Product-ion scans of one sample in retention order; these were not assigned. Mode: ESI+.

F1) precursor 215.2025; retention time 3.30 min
113.0942 999
123.1152 415
197.1882 377
109.1024 361
127.1064 239
179.1817 178
127.1640 89
109.1210 75
123.8427 59
123.1544 52
109.1356 41
113.1413 41

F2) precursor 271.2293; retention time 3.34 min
111.0793 999
123.1187 368
107.0905 118
111.1221 76
228.1517 56
198.2493 56

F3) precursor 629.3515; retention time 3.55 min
207.0994 999
253.1430 412
177.0910 219
283.1597 111
177.1111 41

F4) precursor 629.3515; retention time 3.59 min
177.0906 999
207.0963 222
177.8899 106
283.1524 81
439.2681 51
177.1839 42

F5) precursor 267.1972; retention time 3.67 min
121.1047 999
133.0646 854
181.1208 781
107.0855 441
163.1132 406
113.0612 331
137.0948 289
153.1306 268
121.0646 252
145.1001 215
193.1597 145
181.1488 135
145.1117 107
117.8453 87
137.1141 76
145.1410 58
182.0726 58

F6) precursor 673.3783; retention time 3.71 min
177.0874 999
283.1522 530
207.0976 474
206.0480 120
175.9606 103
237.1154 89
176.0666 69
555.1285 57
253.1467 53
207.1387 52
207.0211 37

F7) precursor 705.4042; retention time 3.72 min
673.3831 999
359.2072 762
283.1523 263
700.9119 243
359.7671 158
673.7348 126
679.4069 113
673.3083 90
635.6233 79
674.8547 64
676.6126 63
675.5787 63
673.5992 58
359.2705 54
674.5306 48
674.3693 47
676.7081 43
670.1264 37

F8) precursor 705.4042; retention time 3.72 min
359.2078 999
283.1499 807
329.1929 496
599.3373 209
207.0974 178
283.3152 161
673.3805 126
599.3638 89
416.2974 83
282.8773 68
282.7602 68
359.4354 57
360.2715 54
359.6597 48
283.1992 48

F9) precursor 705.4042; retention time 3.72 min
177.0898 999
207.0977 195
207.0567 106
283.1541 99
207.2314 50

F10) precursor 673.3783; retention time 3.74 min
283.1534 999
207.1000 875
359.2065 808
177.0880 144
329.2045 122
359.2508 92
283.2109 52
295.9351 45

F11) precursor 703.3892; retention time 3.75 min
703.3859 999
359.2051 473
207.1009 354
283.1512 255
359.0931 174
253.1413 102
329.1956 93
284.1515 79
283.2871 52
699.8869 46
561.7645 39
698.7827 30
698.8563 28
359.2690 26
154.1684 25
689.5781 22
332.6615 22
282.0264 21
254.9270 19
284.1830 15

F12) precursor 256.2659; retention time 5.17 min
256.2671 999
100.0735 808
144.1409 404
100.0941 90
158.0860 45
100.1081 38

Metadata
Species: Salinispora mooreana
Acquired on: 6520 Quadrupole Time-of-Flight LC/MS
Study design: Twenty-one Salinispora strains were grown in A1 medium in triplicate and extracted with ethyl acetate after 7 and 12 days of culture. The study profiles chemical diversity (chemotyping) across species and strains, with medium blanks as controls.
Time: day 12
Strain: CNS_237
Setting: isolation site: Palau
Extract: ethyl acetate
Medium: A1 medium
Study: Salinispora chemotyping project
